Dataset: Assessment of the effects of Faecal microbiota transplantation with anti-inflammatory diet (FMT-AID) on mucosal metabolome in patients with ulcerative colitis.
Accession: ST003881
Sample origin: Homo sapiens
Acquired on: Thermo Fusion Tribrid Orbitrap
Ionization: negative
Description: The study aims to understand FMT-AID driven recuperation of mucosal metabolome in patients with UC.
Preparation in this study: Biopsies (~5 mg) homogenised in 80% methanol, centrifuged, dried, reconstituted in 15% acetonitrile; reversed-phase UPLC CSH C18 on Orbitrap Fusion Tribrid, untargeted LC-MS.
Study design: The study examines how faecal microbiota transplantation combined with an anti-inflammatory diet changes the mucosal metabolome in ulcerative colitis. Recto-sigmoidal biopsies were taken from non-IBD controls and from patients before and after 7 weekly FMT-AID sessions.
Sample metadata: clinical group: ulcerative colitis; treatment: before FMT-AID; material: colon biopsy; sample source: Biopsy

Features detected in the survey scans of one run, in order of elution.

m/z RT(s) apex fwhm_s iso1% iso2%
413.2779 490 2.8e4 17 - -
269.1037 490 2.1e4 19 - -
485.2995 490 1.9e4 12 - -
193.9995 490 1.8e4 16 - -
236.0931 491 1.7e5 10 13 -
197.0821 491 1.4e5 7 - -
186.1137 491 9.3e4 9 - -
310.1303 491 5.8e4 7 - -
208.0617 491 5.0e4 44 - -
733.3101 491 1.9e4 7 - -
468.2475 493 1.5e5 7 - -
317.1149 493 9.9e4 16 - -
405.1565 493 8.3e4 5 - -
816.4497 493 8.3e4 7 - -
714.4065 493 5.1e4 5 - -
424.1559 493 2.7e4 10 - -
259.1192 493 2.6e4 14 - -
220.0618 493 2.2e4 10 - -
120.0125 493 2.2e4 9 - -
642.3483 493 1.7e4 10 - -
261.1349 495 2.3e5 9 - -
659.7879 495 1.4e5 5 - -
127.0765 495 1.3e5 19 - -
351.1317 495 1.1e5 7 - -
335.1620 495 7.1e4 5 - -
385.2241 495 4.7e4 7 - -
237.0772 495 2.9e4 9 - -
682.7882 495 1.7e4 9 125 -
239.1292 497 2.3e5 7 11 -
303.1392 497 5.6e4 7 - -
544.3155 497 5.2e4 7 - -
874.8838 497 5.0e4 7 - -
419.1358 497 3.1e4 9 - -
369.1563 497 2.5e4 16 - -
235.9955 497 2.1e4 10 - -
335.1086 497 2.1e4 10 - -
173.0820 498 2.0e5 9 - -
487.2422 498 1.5e5 12 - -
297.1349 498 1.1e5 10 13 -
333.1117 498 5.8e4 12 - -
535.2426 498 4.6e4 7 - -
457.2315 498 3.6e4 9 - -
453.3094 498 3.3e4 7 - -
361.2241 498 2.9e4 12 - -
374.1762 498 2.1e4 12 - -
420.1610 500 2.2e5 14 18 -
561.2251 500 1.0e5 9 27 -
241.1449 500 9.0e4 7 - -
203.1291 500 9.0e4 9 - -
376.1887 500 6.6e4 9 - -
166.9986 500 4.7e4 178 - -
390.2408 500 4.2e4 9 - -
425.2416 500 3.8e4 7 - -
442.1430 500 2.0e4 12 - -
256.1559 500 1.9e4 7 - -
243.1606 502 2.7e5 5 - -
389.1252 502 1.8e5 10 21 -
611.2869 502 9.3e4 5 - -
220.0981 502 6.5e4 14 - -
625.2820 502 6.3e4 5 - -
245.0935 502 3.8e4 51 - -
238.0724 502 3.8e4 17 - -
416.2203 502 2.8e4 7 - -
403.2347 502 2.5e4 12 - -
273.1251 502 2.3e4 14 - -
455.3250 502 1.8e4 7 - -
257.1664 502 1.8e4 10 - -
189.1133 504 1.5e5 14 - -
241.1086 504 1.1e5 9 - -
426.1715 504 1.1e5 9 24 -
649.7719 504 1.1e5 14 73 -
615.3376 504 1.0e5 7 - -
319.1306 504 8.9e4 7 - -
387.1095 504 5.4e4 12 - -
442.1760 504 4.8e4 7 - -
436.1560 504 4.3e4 9 - -
390.2044 504 3.1e4 7 - -
786.4233 504 1.9e4 10 - -
267.1607 505 1.5e5 7 - -
231.1241 505 1.0e5 9 - -
444.1587 505 7.8e4 7 33 -
606.2557 505 3.0e4 14 72 -
193.0507 507 1.2e5 10 - -
289.1662 507 1.0e5 9 - -
729.3963 507 8.6e4 7 - -
306.0772 507 1.8e4 59 - -
485.1546 507 1.7e4 28 - -
745.3110 507 1.7e4 9 - -
376.1347 507 1.7e4 7 - -
125.0972 509 6.5e4 5 - -
168.0303 509 6.2e4 9 - -
400.1921 509 5.6e4 7 - -
432.1820 509 5.1e4 9 - -
354.2042 509 3.7e4 10 - -
608.2413 509 3.0e4 9 - -
515.2194 511 1.8e5 10 21 -
211.0549 511 1.8e5 17 8 -
431.2297 511 5.3e4 12 - -
528.7121 511 4.6e4 37 51 -
184.0439 511 3.2e4 16 - -
421.2819 511 2.9e4 12 - -
183.0048 511 2.6e4 21 - -
556.3730 511 2.5e4 9 - -
372.2150 511 2.3e4 9 - -
145.0506 511 2.2e4 75 - -
279.0429 511 1.9e4 14 - -
275.1869 511 1.6e4 7 - -
171.1027 512 2.2e5 9 - -
375.1459 512 1.1e5 5 - -
337.1236 512 7.3e4 10 - -
255.1144 512 6.8e4 10 - -
331.1307 512 5.7e4 12 - -
116.9258 512 2.3e4 64 - -
199.0071 512 1.8e4 117 - -
291.1469 512 1.8e4 16 - -
245.1399 514 2.4e5 7 - -
359.1257 514 2.0e5 7 21 -
237.1136 514 1.9e5 7 14 -
770.3966 514 1.3e5 7 - -
241.0735 514 9.3e4 7 - -
203.1290 514 5.6e4 7 - -
211.0978 514 5.4e4 10 - -
352.1774 514 4.7e4 7 - -
315.1358 514 4.5e4 9 - -
380.1472 514 3.6e4 10 - -
213.0746 514 3.5e4 7 - -
257.1301 514 2.7e4 10 - -
91.0051 514 1.8e4 23 - -
470.0456 516 1.7e5 117 20 9
437.1954 516 7.2e4 9 23 -
557.1839 516 4.7e4 16 30 -
265.1061 516 3.6e4 7 - -
461.1401 516 3.4e4 9 - -
376.2350 516 2.8e4 7 - -
255.1243 516 2.7e4 44 - -
187.9419 516 2.6e4 310 - -
295.1194 516 2.5e4 12 - -
255.0880 516 2.5e4 7 - -
359.2084 516 2.0e4 40 - -
151.0261 516 1.9e4 75 - -
355.0866 516 1.9e4 7 - -
461.1946 516 1.6e4 16 - -
200.1294 518 7.2e4 7 - -
273.1713 518 7.1e4 14 - -
466.2935 518 5.9e4 9 - -
361.1889 518 4.6e4 7 - -
182.0460 518 3.7e4 14 - -
281.1037 518 2.7e4 12 - -
132.0488 518 1.6e4 96 - -
607.8017 519 6.1e4 9 - -
231.1605 519 4.4e4 10 - -
385.1391 519 3.9e4 10 - -
177.0558 519 3.9e4 9 - -
814.3866 519 3.4e4 12 41 -
467.1697 519 2.5e4 7 - -
275.1506 519 2.1e4 10 - -
453.6835 519 1.9e4 16 - -
353.1284 519 1.8e4 10 - -
339.1335 519 1.7e4 9 - -
214.1451 521 2.8e5 7 - -
367.2134 521 7.9e4 9 - -
155.1078 521 5.5e4 9 - -
231.1241 521 4.9e4 9 - -
451.2574 521 4.0e4 7 - -
360.2401 521 2.9e4 12 - -
409.2368 521 1.7e4 37 - -
315.1609 523 1.2e5 9 - -
343.2133 523 1.1e5 26 19 -
319.1669 523 5.4e4 12 - -
194.9059 523 4.9e4 184 - -
463.2561 523 4.8e4 10 - -
439.2923 523 3.1e4 16 - -
179.0561 523 3.0e4 129 - -
169.0142 523 2.7e4 103 - -
694.3714 523 2.5e4 7 - -
429.2636 523 2.3e4 14 - -
456.2827 523 2.2e4 17 - -
452.1510 523 1.9e4 12 - -
207.0301 523 1.6e4 35 - -
313.1452 525 2.8e5 7 17 -
376.1411 525 1.0e5 9 - -
195.0665 525 5.7e4 10 - -
297.0986 525 5.2e4 5 - -
349.1221 525 4.9e4 10 - -
185.0820 525 4.6e4 80 - -
299.0906 525 4.3e4 7 - -
155.0714 525 2.6e4 21 - -
347.1620 525 2.5e4 16 - -
691.2605 525 2.3e4 35 - -
694.1755 525 2.3e4 10 - -
275.1870 525 2.2e4 7 - -
217.1448 525 1.9e4 24 - -
419.2661 525 1.9e4 38 - -
222.0022 525 1.7e4 24 - -
283.1193 526 2.2e5 7 - -
152.0353 526 7.1e4 30 - -
234.1139 526 4.9e4 9 - -
361.2241 526 3.4e4 12 - -
239.0931 526 2.9e4 9 - -
333.1463 526 2.0e4 10 - -
259.0284 526 1.7e4 61 - -
267.1244 528 9.2e4 7 - -
258.1716 528 9.0e4 5 - -
245.1398 528 7.6e4 9 - -
178.0511 528 7.0e4 14 - -
227.1292 528 5.3e4 14 - -
453.2731 528 4.1e4 9 - -
347.2447 528 3.3e4 12 - -
373.1778 528 3.2e4 7 - -
134.0611 528 3.1e4 12 - -
115.9223 528 3.0e4 42 - -
434.1796 528 2.7e4 10 - -
101.9414 528 2.2e4 63 - -
112.9872 528 1.7e4 45 - -
248.9608 530 1.2e5 85 - -
140.9860 530 7.1e4 216 - -
119.9469 530 4.5e4 61 - -
279.1243 530 3.8e4 10 - -
306.9196 530 1.7e4 59 - -
171.1027 531 9.4e4 12 - -
405.1930 531 7.2e4 7 - -
269.1399 531 6.0e4 21 - -
470.2310 531 5.4e4 7 - -
387.2397 531 4.2e4 35 - -
764.3536 531 3.0e4 14 - -
267.0737 531 2.4e4 117 - -
180.0303 531 2.3e4 216 - -
492.0278 531 2.2e4 91 - -
238.9319 531 2.1e4 57 - -
411.2523 531 2.1e4 19 - -
134.8661 531 1.9e4 38 - -
223.0954 533 6.6e4 7 - -
317.1976 533 5.9e4 9 - -
253.1449 533 4.8e4 10 - -
260.9167 533 3.7e4 110 - -
329.1150 533 3.4e4 9 - -
289.1563 533 3.0e4 9 - -
389.2553 533 2.5e4 31 - -
241.0122 533 2.3e4 293 - -
245.1761 533 2.3e4 51 - -
191.9188 533 2.2e4 54 - -
438.2720 533 1.7e4 17 - -
257.1663 535 2.4e5 10 - -
213.1134 535 1.8e5 9 - -
225.0618 535 1.1e5 134 - -
379.1884 535 1.1e5 9 - -
293.1611 535 8.8e4 10 - -
301.1563 535 6.1e4 10 - -
265.1086 535 4.1e4 9 - -
401.1701 535 3.7e4 7 - -
244.0020 535 3.3e4 7 - -
281.1399 535 3.2e4 12 - -
369.1597 535 2.4e4 7 - -
450.2986 535 2.4e4 9 - -
116.9304 535 2.3e4 35 - -
126.8810 535 2.1e4 31 - -
164.8362 535 1.9e4 24 - -
187.8611 535 1.9e4 40 - -
182.8968 535 1.7e4 51 - -
273.1711 537 6.6e4 12 - -
185.1183 537 5.1e4 10 - -
708.1907 537 3.4e4 12 - -
102.9335 537 2.3e4 128 - -
257.8195 537 2.3e4 45 - -
487.2572 537 2.3e4 7 - -
255.8224 537 2.3e4 52 - -
409.2240 538 6.5e4 10 26 -
301.2023 538 4.8e4 10 - -
413.2188 538 4.1e4 23 - -
303.2181 538 4.0e4 9 - -
445.2452 538 3.3e4 23 - -
214.0334 538 2.4e4 43 - -
221.9868 538 2.3e4 129 - -
519.3183 538 2.2e4 10 - -
464.3156 538 2.1e4 61 - -
153.1284 538 1.8e4 7 - -
407.2081 540 2.3e5 7 - -
329.1908 540 2.0e5 7 - -
223.0977 540 1.7e5 7 - -
424.1984 540 7.5e4 7 - -
316.9484 540 6.1e4 64 - -
309.1705 540 4.4e4 9 - -
215.9219 540 4.1e4 54 - -
197.0432 540 4.0e4 56 - -
381.2037 540 3.2e4 9 - -
727.3774 540 3.2e4 10 - -
291.1717 540 2.9e4 7 - -
443.1467 540 2.3e4 12 - -
212.0025 540 2.2e4 89 - -
663.8317 540 2.1e4 14 - -
257.0493 540 1.9e4 52 - -
418.2817 542 2.0e5 9 21 -
435.2718 542 1.4e5 9 18 -
365.1974 542 1.1e5 7 - -
408.2529 542 9.7e4 9 24 36
617.7386 542 9.5e4 43 66 -
405.2864 542 7.3e4 10 18 -
259.1818 542 6.7e4 9 - -
504.2279 542 5.9e4 9 - -
257.1398 542 2.7e4 49 - -
209.1183 542 2.3e4 17 - -
384.9362 542 2.3e4 56 - -
299.0313 542 2.1e4 29 - -
302.1977 542 2.0e4 10 - -
395.2575 542 1.8e4 9 - -
422.2767 542 1.8e4 7 - -
159.1025 544 2.5e5 9 - -
225.1133 544 1.0e5 10 - -
450.2075 544 8.9e4 7 - -
589.3044 544 5.0e4 22 34 -
183.1026 544 4.2e4 14 - -
346.2347 544 3.6e4 7 - -
640.2889 544 3.3e4 7 - -
195.8109 544 2.6e4 43 - -
368.2163 544 2.5e4 22 - -
383.2084 544 2.1e4 45 - -
585.2538 544 1.8e4 50 - -
183.0299 544 1.7e4 91 - -
272.1870 545 1.4e5 7 - -
253.1084 545 1.4e5 7 - -
154.9904 545 1.4e5 7 - -
240.0515 545 1.2e5 12 14 -
463.1916 545 5.8e4 10 - -
283.1554 545 4.7e4 16 - -
469.2464 545 4.4e4 7 - -
156.9874 545 4.0e4 7 - -
681.3351 545 3.5e4 12 - -
482.2307 545 2.8e4 7 - -
166.0509 545 2.7e4 14 - -
671.2950 545 2.2e4 26 - -
618.7416 545 2.1e4 36 - -
285.1712 545 1.9e4 75 - -
623.3100 547 9.9e4 9 33 -
513.2761 547 8.6e4 7 - -
404.2662 547 7.2e4 7 - -
565.3241 547 6.3e4 14 32 -
417.2139 547 4.0e4 7 - -
391.2708 547 3.4e4 12 - -
243.0626 547 2.5e4 61 - -
148.9188 547 2.2e4 124 - -
376.1157 547 2.2e4 7 - -
309.1748 547 2.1e4 16 - -
663.3311 547 2.1e4 19 - -
240.9111 547 1.7e4 45 - -
385.2239 549 9.1e4 7 - -
607.3150 549 8.6e4 12 37 -
215.0514 549 6.5e4 9 - -
223.1340 549 5.5e4 7 - -
772.3395 549 4.0e4 66 40 -
391.2133 549 2.2e4 22 - -
153.0193 549 2.1e4 122 - -
628.7297 549 1.7e4 36 - -
401.0885 551 9.2e4 7 - -
423.2971 551 8.4e4 12 28 -
491.2870 551 5.4e4 12 - -
655.2999 551 4.8e4 10 - -
440.2872 551 4.8e4 12 - -
413.2680 551 4.7e4 12 - -
237.1122 551 3.6e4 10 - -
208.0616 551 3.3e4 9 - -
509.2434 551 3.1e4 12 - -
164.0716 551 3.0e4 154 - -
294.0490 551 2.2e4 7 - -
247.0441 552 2.8e5 7 - -
173.1182 552 1.5e5 7 - -
271.1554 552 6.4e4 10 - -
325.1664 552 4.9e4 19 - -
316.2133 552 4.4e4 9 - -
267.0878 552 3.6e4 12 - -
255.0729 552 2.8e4 7 - -
273.1170 552 2.1e4 7 - -
377.2915 552 1.9e4 7 - -
243.0335 552 1.7e4 89 - -
197.0203 552 1.7e4 10 - -
253.1448 554 2.1e5 15 13 -
349.2026 554 1.5e5 12 22 -
327.2182 554 1.1e5 21 19 -
199.1339 554 1.0e5 9 - -
289.0697 554 9.8e4 9 - -
237.1136 554 9.6e4 5 - -
225.1497 554 8.1e4 7 - -
211.1340 554 5.7e4 10 - -
373.2601 554 4.5e4 24 - -
259.1917 554 4.3e4 14 - -
639.3048 554 3.9e4 9 - -
543.2289 554 2.5e4 35 - -
395.2078 554 2.3e4 21 - -
278.1531 556 1.5e5 7 - -
169.0869 556 1.1e5 14 - -
289.1061 556 1.1e5 7 - -
241.1448 556 1.1e5 9 - -
163.0400 556 5.4e4 98 - -
605.2995 556 5.0e4 9 - -
259.1553 556 4.2e4 9 - -
208.9216 556 3.4e4 64 - -
297.1705 556 2.9e4 12 - -
130.0590 556 2.8e4 115 - -
224.9721 556 2.6e4 19 - -
415.2713 556 2.4e4 9 - -
353.1999 556 2.0e4 15 - -
